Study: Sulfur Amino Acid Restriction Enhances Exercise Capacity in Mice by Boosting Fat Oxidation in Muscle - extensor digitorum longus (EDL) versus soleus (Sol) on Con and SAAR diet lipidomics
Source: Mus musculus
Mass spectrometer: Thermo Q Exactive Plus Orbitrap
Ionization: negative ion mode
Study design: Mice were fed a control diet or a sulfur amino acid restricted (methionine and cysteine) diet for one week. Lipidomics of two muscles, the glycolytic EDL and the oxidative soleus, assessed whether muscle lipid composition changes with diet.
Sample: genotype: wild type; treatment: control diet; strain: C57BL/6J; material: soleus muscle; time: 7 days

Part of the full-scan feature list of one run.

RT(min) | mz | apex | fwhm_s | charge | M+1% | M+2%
18.81 | 506.204 | 1.1e5 | 77 | - | - | -
18.84 | 411.158 | 8.4e5 | 59 | 1 | 25 | 33
18.84 | 453.205 | 2.3e5 | 38 | 1 | 34 | -
18.84 | 468.282 | 2.0e5 | 63 | - | - | -
18.84 | 568.125 | 1.4e5 | 60 | - | - | -
18.84 | 723.724 | 1.2e5 | 24 | - | - | -
18.86 | 907.661 | 3.3e5 | 14 | 1 | 69 | -
18.86 | 709.709 | 9.7e4 | 20 | - | - | -
18.88 | 817.693 | 1.4e5 | 15 | - | - | -
18.91 | 883.660 | 1.0e6 | 15 | 1 | 70 | 51
18.91 | 521.530 | 5.6e5 | 29 | 1 | 43 | -
18.91 | 893.724 | 1.3e5 | 18 | - | - | -
18.91 | 958.779 | 1.2e5 | 15 | - | - | -
18.91 | 255.103 | 9.4e4 | 13 | - | - | -
18.93 | 843.709 | 5.1e5 | 18 | 1 | 62 | -
18.93 | 722.588 | 4.1e5 | 100 | - | - | -
18.93 | 653.480 | 3.3e5 | 15 | 1 | 43 | -
18.93 | 662.691 | 1.9e5 | 36 | - | - | -
18.93 | 733.566 | 1.4e5 | 43 | - | - | -
18.93 | 512.289 | 1.2e5 | 31 | - | - | -
18.93 | 488.151 | 1.1e5 | 49 | - | - | -
18.93 | 313.192 | 1.1e5 | 39 | - | - | -
18.93 | 780.746 | 1.0e5 | 6 | - | - | -
18.93 | 297.280 | 9.3e4 | 49 | - | - | -
18.95 | 326.188 | 6.2e5 | 113 | - | - | -
18.95 | 535.546 | 2.6e5 | 22 | 1 | 37 | -
18.95 | 659.550 | 1.2e5 | 117 | - | - | -
18.95 | 703.593 | 1.0e5 | 15 | - | - | -
18.95 | 888.803 | 1.0e5 | 11 | - | - | -
18.98 | 957.677 | 1.3e5 | 6 | 1 | 80 | -
18.98 | 490.147 | 1.2e5 | 45 | - | - | -
18.98 | 441.265 | 1.2e5 | 57 | - | - | -
18.98 | 255.363 | 1.1e5 | 54 | - | - | -
19.00 | 907.760 | 1.8e5 | 8 | 1 | 71 | -
19.00 | 693.554 | 1.3e5 | 39 | - | - | -
19.00 | 984.879 | 1.1e5 | 88 | - | - | -
19.00 | 702.618 | 9.6e4 | 59 | - | - | -
19.02 | 869.725 | 8.3e5 | 15 | 1 | 63 | -
19.02 | 933.675 | 5.8e5 | 10 | 1 | 70 | 54
19.02 | 598.517 | 1.3e5 | 25 | - | - | -
19.02 | 723.594 | 1.0e5 | 35 | - | - | -
19.05 | 703.734 | 2.1e5 | 27 | 1 | 53 | -
19.05 | 927.947 | 1.7e5 | 13 | 1 | 71 | -
19.05 | 204.904 | 1.1e5 | 73 | - | - | -
19.05 | 731.612 | 1.0e5 | 40 | - | - | -
19.05 | 821.669 | 1.0e5 | 7 | - | - | -
19.05 | 749.616 | 1.0e5 | 18 | - | - | -
19.07 | 883.707 | 1.7e5 | 13 | 1 | 63 | -
19.07 | 626.548 | 1.2e5 | 32 | - | - | -
19.07 | 485.270 | 1.0e5 | 14 | - | - | -
19.09 | 699.619 | 6.0e5 | 27 | 1 | 41 | -
19.09 | 933.776 | 3.4e5 | 11 | 1 | 68 | -
19.09 | 526.253 | 2.1e5 | 78 | - | - | -
19.09 | 809.643 | 1.6e5 | 7 | - | - | -
19.09 | 689.719 | 1.4e5 | 27 | - | - | -
19.09 | 693.528 | 1.3e5 | 6 | - | - | -
19.09 | 224.986 | 1.1e5 | 64 | - | - | -
19.09 | 446.103 | 1.1e5 | 17 | - | - | -
19.09 | 667.497 | 1.1e5 | 10 | - | - | -
19.09 | 671.587 | 1.0e5 | 24 | - | - | -
19.09 | 444.106 | 9.4e4 | 17 | - | - | -
19.11 | 895.740 | 4.3e5 | 15 | 1 | 62 | 21
19.11 | 255.102 | 1.1e5 | 42 | - | - | -
19.11 | 599.529 | 1.0e5 | 14 | - | - | -
19.11 | 291.160 | 9.5e4 | 22 | - | - | -
19.14 | 959.691 | 2.2e5 | 10 | 1 | 84 | 67
19.14 | 571.498 | 1.1e5 | 17 | - | - | -
19.14 | 825.413 | 1.0e5 | 18 | - | - | -
19.16 | 909.720 | 7.7e5 | 10 | 1 | 60 | -
19.16 | 549.561 | 2.5e5 | 21 | 1 | 50 | -
19.16 | 423.260 | 2.0e5 | 20 | - | - | -
19.16 | 717.749 | 1.6e5 | 27 | - | - | -
19.16 | 437.275 | 1.5e5 | 22 | - | - | -
19.16 | 960.795 | 1.4e5 | 7 | - | - | -
19.16 | 368.242 | 1.4e5 | 42 | - | - | -
19.16 | 983.735 | 1.3e5 | 11 | 1 | 75 | -
19.18 | 835.659 | 6.3e5 | 7 | 1 | 60 | 39
19.18 | 845.725 | 5.3e5 | 14 | 1 | 52 | 16
19.18 | 859.704 | 2.8e5 | 7 | 1 | 49 | -
19.18 | 395.228 | 2.0e5 | 20 | - | - | -
19.18 | 239.985 | 1.2e5 | 59 | - | - | -
19.18 | 882.488 | 1.1e5 | 7 | - | - | -
19.21 | 909.506 | 2.6e5 | 8 | - | - | -
19.23 | 509.314 | 1.9e5 | 25 | - | - | -
19.23 | 718.752 | 1.1e5 | 17 | - | - | -
19.25 | 229.145 | 3.1e5 | 102 | - | - | -
19.25 | 955.845 | 2.3e5 | 75 | 1 | 65 | -
19.25 | 326.754 | 1.1e5 | 102 | - | - | -
19.25 | 225.150 | 9.9e4 | 98 | - | - | -
19.25 | 379.253 | 9.8e4 | 42 | - | - | -
19.25 | 273.171 | 9.5e4 | 57 | - | - | -
19.25 | 361.277 | 9.5e4 | 15 | - | - | -
19.28 | 935.690 | 5.5e5 | 11 | 1 | 73 | 51
19.28 | 491.340 | 1.2e5 | 29 | - | - | -
19.30 | 885.719 | 7.9e5 | 10 | 1 | 65 | -
19.30 | 871.740 | 7.4e5 | 15 | 1 | 62 | 20
19.30 | 365.267 | 6.5e5 | 101 | - | - | -
19.30 | 959.735 | 6.3e5 | 10 | 1 | 70 | -
19.30 | 214.145 | 1.6e5 | 95 | - | - | -
19.30 | 495.442 | 9.6e4 | 63 | - | - | -
19.32 | 344.678 | 1.1e5 | 99 | - | - | -
19.32 | 250.153 | 1.1e5 | 87 | - | - | -
19.32 | 725.643 | 1.1e5 | 27 | - | - | -
19.32 | 421.299 | 1.0e5 | 31 | - | - | -
19.32 | 565.377 | 9.8e4 | 18 | - | - | -
19.35 | 201.113 | 4.0e5 | 102 | - | - | -
19.35 | 257.176 | 2.0e5 | 108 | - | - | -
19.35 | 700.605 | 1.3e5 | 70 | - | - | -
19.35 | 328.751 | 1.3e5 | 113 | - | - | -
19.35 | 317.197 | 1.2e5 | 80 | - | - | -
19.35 | 377.218 | 1.0e5 | 73 | - | - | -
19.37 | 897.756 | 3.0e5 | 14 | 1 | 66 | -
19.37 | 553.875 | 2.8e5 | 105 | - | - | -
19.37 | 449.240 | 1.9e5 | 85 | - | - | -
19.37 | 267.124 | 1.0e5 | 84 | - | - | -
19.39 | 985.750 | 3.6e5 | 10 | 1 | 78 | -
19.39 | 357.192 | 2.4e5 | 89 | - | - | -
19.39 | 255.197 | 2.0e5 | 101 | - | - | -
19.39 | 223.850 | 1.5e5 | 91 | - | - | -
19.39 | 491.287 | 1.4e5 | 81 | - | - | -
19.39 | 533.297 | 1.2e5 | 78 | - | - | -
19.39 | 339.145 | 9.6e4 | 89 | - | - | -
19.42 | 221.852 | 4.2e5 | 94 | - | - | -
19.42 | 961.705 | 2.4e5 | 7 | 1 | 67 | 48
19.42 | 243.180 | 1.5e5 | 94 | - | - | -
19.42 | 463.255 | 1.4e5 | 84 | - | - | -
19.44 | 503.286 | 1.3e5 | 81 | - | - | -
19.44 | 547.312 | 1.1e5 | 81 | - | - | -
19.44 | 745.781 | 1.0e5 | 28 | - | - | -
19.44 | 475.219 | 1.0e5 | 77 | - | - | -
19.44 | 398.266 | 9.8e4 | 71 | - | - | -
19.46 | 219.855 | 4.6e5 | 89 | - | - | -
19.46 | 433.245 | 2.0e5 | 81 | - | - | -
19.46 | 443.229 | 1.2e5 | 96 | - | - | -
19.46 | 457.244 | 1.0e5 | 77 | - | - | -
19.49 | 249.150 | 5.4e5 | 92 | - | - | -
19.49 | 241.108 | 4.0e5 | 91 | - | - | -
19.49 | 699.602 | 2.3e5 | 75 | - | - | -
19.49 | 415.234 | 2.1e5 | 84 | - | - | -
19.49 | 485.312 | 2.1e5 | 84 | - | - | -
19.49 | 419.229 | 1.6e5 | 84 | - | - | -
19.49 | 940.722 | 1.5e5 | 10 | 1 | 76 | -
19.49 | 413.218 | 1.1e5 | 80 | - | - | -
19.49 | 545.297 | 9.8e4 | 70 | - | - | -
19.51 | 228.161 | 1.6e5 | 94 | - | - | -
19.51 | 473.277 | 1.3e5 | 59 | - | - | -
19.51 | 742.619 | 1.1e5 | 17 | - | - | -
19.51 | 393.213 | 9.9e4 | 77 | - | - | -
19.53 | 389.218 | 1.8e5 | 87 | - | - | -
19.53 | 467.250 | 1.2e5 | 85 | - | - | -
19.53 | 399.203 | 9.8e4 | 78 | - | - | -
19.53 | 861.720 | 9.4e4 | 7 | - | - | -
19.56 | 716.603 | 3.6e5 | 64 | - | - | -
19.56 | 207.031 | 2.1e5 | 89 | - | - | -
19.58 | 961.751 | 5.3e5 | 15 | 1 | 60 | -
19.58 | 235.134 | 1.6e5 | 85 | - | - | -
19.58 | 477.270 | 1.5e5 | 84 | - | - | -
19.58 | 874.759 | 1.1e5 | 10 | - | - | -
19.60 | 887.735 | 7.3e5 | 10 | 1 | 64 | 18
19.60 | 863.691 | 3.3e5 | 8 | 1 | 62 | 36
19.60 | 475.255 | 1.8e5 | 82 | - | - | -
19.60 | 234.158 | 1.5e5 | 88 | - | - | -
19.63 | 341.109 | 5.0e5 | 88 | - | - | -
19.63 | 934.565 | 4.9e5 | 13 | 1 | 51 | -
19.63 | 553.911 | 1.4e5 | 95 | - | - | -
19.63 | 899.772 | 1.1e5 | 8 | - | - | -
19.63 | 551.339 | 1.1e5 | 75 | - | - | -
19.63 | 529.463 | 9.5e4 | 57 | - | - | -
19.65 | 733.628 | 2.5e5 | 8 | 1 | 56 | -
19.65 | 489.234 | 1.3e5 | 88 | - | - | -
19.65 | 963.720 | 1.0e5 | 6 | - | - | -
19.65 | 696.635 | 1.0e5 | 68 | - | - | -
19.65 | 291.989 | 9.6e4 | 106 | - | - | -
19.65 | 767.380 | 9.6e4 | 42 | - | - | -
19.67 | 987.766 | 3.2e5 | 10 | 1 | 75 | -
19.67 | 746.991 | 1.6e5 | 53 | - | - | -
19.70 | 889.706 | 6.4e5 | 11 | 1 | 66 | 46
19.70 | 247.170 | 1.3e5 | 88 | - | - | -
19.72 | 454.172 | 1.1e5 | 73 | - | - | -
19.84 | 915.721 | 8.3e5 | 11 | 1 | 71 | 49
19.84 | 250.145 | 2.0e5 | 82 | - | - | -
19.84 | 241.083 | 1.3e5 | 81 | - | - | -
19.86 | 433.208 | 1.8e5 | 78 | - | - | -
19.86 | 942.737 | 1.4e5 | 13 | 1 | 81 | -
19.86 | 675.521 | 1.1e5 | 35 | - | - | -
19.88 | 233.155 | 8.4e5 | 88 | - | - | -
19.88 | 405.213 | 2.2e5 | 82 | - | - | -
19.88 | 281.140 | 1.1e5 | 85 | - | - | -
19.88 | 471.260 | 1.0e5 | 68 | - | - | -
19.91 | 748.987 | 3.7e5 | 70 | 1 | 52 | -
19.91 | 963.766 | 3.5e5 | 18 | 1 | 68 | -
19.91 | 965.780 | 2.4e5 | 13 | 1 | 57 | -
19.91 | 491.250 | 1.4e5 | 78 | - | - | -
19.91 | 939.722 | 1.1e5 | 6 | - | - | -
19.93 | 889.750 | 5.0e5 | 8 | 1 | 60 | -
19.93 | 437.208 | 2.5e5 | 81 | - | - | -
19.93 | 865.706 | 2.3e5 | 7 | 1 | 58 | -
19.95 | 989.781 | 2.0e5 | 11 | 1 | 71 | -
19.95 | 463.234 | 1.1e5 | 70 | - | - | -
20.00 | 891.722 | 4.5e5 | 11 | 1 | 71 | 51
20.02 | 747.990 | 1.8e5 | 66 | - | - | -
20.02 | 235.974 | 1.6e5 | 81 | - | - | -
20.02 | 750.985 | 1.3e5 | 70 | - | - | -
20.05 | 742.624 | 1.0e5 | 36 | - | - | -
20.07 | 461.312 | 1.9e5 | 81 | - | - | -
20.07 | 962.596 | 1.6e5 | 13 | 1 | 46 | -
20.09 | 651.521 | 1.8e5 | 25 | - | - | -
20.09 | 762.663 | 1.1e5 | 6 | - | - | -
20.12 | 381.338 | 1.0e5 | 82 | - | - | -
20.14 | 677.537 | 2.2e5 | 25 | 1 | 52 | -
20.14 | 405.286 | 2.1e5 | 75 | - | - | -
20.14 | 461.240 | 2.0e5 | 88 | - | - | -
20.14 | 459.261 | 1.4e5 | 84 | - | - | -
20.14 | 531.281 | 1.2e5 | 88 | - | - | -
20.14 | 507.354 | 1.2e5 | 81 | - | - | -
20.14 | 249.078 | 1.1e5 | 87 | - | - | -
20.16 | 389.182 | 2.3e5 | 87 | - | - | -
20.16 | 429.250 | 1.2e5 | 80 | - | - | -
20.19 | 345.156 | 3.4e5 | 87 | - | - | -
20.19 | 431.229 | 2.9e5 | 87 | - | - | -
20.19 | 505.266 | 1.5e5 | 84 | - | - | -
20.19 | 373.223 | 1.0e5 | 80 | - | - | -
20.19 | 277.217 | 9.3e4 | 32 | - | - | -
20.21 | 944.755 | 4.5e5 | 10 | 1 | 65 | 29
20.21 | 725.642 | 1.5e5 | 25 | - | - | -
20.21 | 535.312 | 1.3e5 | 87 | - | - | -
20.21 | 551.361 | 1.0e5 | 25 | - | - | -
20.21 | 361.151 | 9.5e4 | 82 | - | - | -
20.23 | 967.797 | 4.6e5 | 8 | 1 | 67 | 20
20.23 | 943.752 | 3.2e5 | 8 | - | - | -
20.23 | 338.240 | 1.9e5 | 94 | - | - | -
20.23 | 283.192 | 1.9e5 | 98 | - | - | -
20.23 | 718.613 | 1.1e5 | 10 | - | - | -
20.23 | 457.281 | 1.0e5 | 38 | - | - | -
20.23 | 721.586 | 9.8e4 | 7 | - | - | -
20.23 | 495.442 | 9.7e4 | 49 | - | - | -
20.26 | 867.722 | 2.4e5 | 7 | - | - | -
20.26 | 217.108 | 2.2e5 | 94 | - | - | -
20.26 | 401.218 | 1.6e5 | 84 | - | - | -
20.26 | 929.782 | 1.5e5 | 7 | - | - | -
20.26 | 479.250 | 1.3e5 | 89 | - | - | -
20.26 | 431.318 | 1.2e5 | 50 | - | - | -
20.26 | 206.035 | 1.1e5 | 89 | - | - | -
20.26 | 991.797 | 9.8e4 | 13 | - | - | -
20.26 | 325.202 | 9.7e4 | 85 | - | - | -
20.26 | 535.276 | 9.6e4 | 77 | - | - | -
20.28 | 891.766 | 3.2e5 | 8 | 1 | 69 | -
20.28 | 275.150 | 2.0e5 | 82 | - | - | -
20.28 | 451.256 | 1.4e5 | 88 | - | - | -
20.28 | 417.250 | 1.0e5 | 74 | - | - | -
20.30 | 465.235 | 1.3e5 | 91 | - | - | -
20.30 | 385.187 | 1.3e5 | 89 | - | - | -
20.30 | 339.291 | 1.2e5 | 91 | - | - | -
20.30 | 251.129 | 1.1e5 | 95 | - | - | -
20.30 | 435.260 | 9.7e4 | 77 | - | - | -
20.30 | 549.327 | 9.4e4 | 80 | - | - | -
20.33 | 893.737 | 6.5e5 | 11 | 1 | 66 | 47
20.33 | 489.270 | 1.9e5 | 80 | - | - | -
20.33 | 375.202 | 1.7e5 | 85 | - | - | -
20.33 | 417.177 | 1.1e5 | 80 | - | - | -
20.35 | 403.198 | 2.3e5 | 89 | - | - | -
20.35 | 447.224 | 2.3e5 | 84 | - | - | -
20.35 | 429.213 | 1.7e5 | 84 | - | - | -
20.35 | 493.266 | 1.6e5 | 82 | - | - | -
20.35 | 519.280 | 1.4e5 | 88 | - | - | -
20.35 | 301.145 | 1.3e5 | 88 | - | - | -
20.35 | 403.234 | 1.1e5 | 73 | - | - | -
20.35 | 517.302 | 1.1e5 | 78 | - | - | -
20.35 | 547.276 | 1.1e5 | 71 | - | - | -
20.35 | 549.292 | 1.1e5 | 88 | - | - | -
20.35 | 475.291 | 1.0e5 | 80 | - | - | -
20.35 | 515.286 | 9.9e4 | 56 | - | - | -
20.35 | 742.618 | 9.7e4 | 8 | - | - | -
20.37 | 373.187 | 3.0e5 | 87 | - | - | -
20.37 | 209.067 | 2.4e5 | 71 | - | - | -
20.37 | 253.093 | 2.2e5 | 77 | - | - | -
20.37 | 421.208 | 1.5e5 | 82 | - | - | -
20.37 | 407.193 | 1.3e5 | 88 | - | - | -
20.37 | 487.255 | 1.3e5 | 84 | - | - | -
20.37 | 517.265 | 1.2e5 | 85 | - | - | -
20.37 | 361.187 | 1.2e5 | 75 | - | - | -
20.37 | 501.271 | 1.0e5 | 77 | - | - | -
20.37 | 556.289 | 1.0e5 | 52 | - | - | -
20.37 | 539.326 | 9.5e4 | 68 | - | - | -
20.37 | 461.277 | 9.4e4 | 75 | - | - | -
20.40 | 387.203 | 2.6e5 | 85 | - | - | -
20.40 | 331.176 | 2.1e5 | 92 | - | - | -
20.40 | 445.208 | 1.5e5 | 85 | - | - | -
20.40 | 523.276 | 1.0e5 | 87 | - | - | -
20.40 | 581.391 | 9.8e4 | 68 | - | - | -
20.42 | 431.337 | 8.0e5 | 81 | 1 | 28 | -
20.42 | 317.161 | 4.2e5 | 82 | - | - | -
20.42 | 329.161 | 3.9e5 | 88 | - | - | -
20.42 | 391.198 | 2.3e5 | 85 | - | - | -
20.42 | 347.171 | 2.1e5 | 85 | - | - | -
20.42 | 371.208 | 1.7e5 | 89 | - | - | -
20.42 | 447.260 | 1.3e5 | 85 | - | - | -
20.42 | 507.281 | 1.3e5 | 87 | - | - | -
20.42 | 359.208 | 1.2e5 | 91 | - | - | -
20.42 | 253.145 | 1.2e5 | 105 | - | - | -
20.42 | 355.177 | 1.2e5 | 96 | - | - | -
20.42 | 742.666 | 1.1e5 | 77 | - | - | -
20.42 | 399.239 | 9.9e4 | 71 | - | - | -
20.42 | 463.219 | 9.8e4 | 75 | - | - | -
20.44 | 315.181 | 2.2e5 | 130 | - | - | -
20.44 | 430.341 | 2.1e5 | 82 | - | - | -
20.44 | 445.244 | 1.8e5 | 89 | - | - | -
20.44 | 393.268 | 1.6e5 | 28 | - | - | -
20.44 | 419.193 | 1.3e5 | 87 | - | - | -
20.44 | 333.192 | 1.2e5 | 87 | - | - | -
20.44 | 431.193 | 1.2e5 | 91 | - | - | -
20.44 | 679.553 | 1.1e5 | 49 | - | - | -
20.44 | 551.307 | 9.4e4 | 74 | - | - | -
20.47 | 415.198 | 1.3e5 | 91 | - | - | -
20.47 | 459.224 | 1.3e5 | 92 | - | - | -
20.47 | 565.377 | 1.2e5 | 25 | - | - | -
20.47 | 421.299 | 1.2e5 | 48 | - | - | -
20.47 | 421.187 | 1.1e5 | 43 | - | - | -
20.47 | 653.536 | 9.4e4 | 39 | - | - | -
20.49 | 299.259 | 2.0e5 | 102 | - | - | -
20.49 | 451.290 | 1.8e5 | 31 | - | - | -
20.49 | 491.340 | 1.4e5 | 27 | - | - | -
20.49 | 563.307 | 1.3e5 | 50 | - | - | -
20.51 | 449.293 | 2.5e5 | 28 | - | - | -
20.51 | 437.276 | 1.2e5 | 8 | - | - | -
20.54 | 969.813 | 5.0e5 | 10 | 1 | 66 | 24
20.54 | 395.228 | 1.3e5 | 20 | - | - | -
20.54 | 423.260 | 1.2e5 | 28 | - | - | -
20.54 | 255.102 | 1.0e5 | 56 | - | - | -
20.58 | 990.628 | 1.2e5 | 14 | 1 | 58 | -
20.61 | 700.621 | 1.6e5 | 22 | - | - | -
20.63 | 633.656 | 1.7e5 | 13 | 1 | 45 | -
20.65 | 972.787 | 6.4e5 | 13 | 1 | 56 | -
20.65 | 907.753 | 2.2e5 | 8 | 1 | 64 | 50
20.68 | 971.783 | 3.7e5 | 8 | - | - | -
20.68 | 960.787 | 1.6e5 | 11 | 1 | 70 | -
20.70 | 933.768 | 5.2e5 | 10 | 1 | 68 | 50
20.70 | 917.738 | 1.0e5 | 13 | - | - | -
20.72 | 892.607 | 2.8e5 | 6 | - | - | -
20.74 | 895.753 | 8.0e5 | 8 | 1 | 56 | 44
20.74 | 255.362 | 1.0e5 | 47 | - | - | -
20.81 | 945.813 | 2.8e5 | 10 | 1 | 61 | -
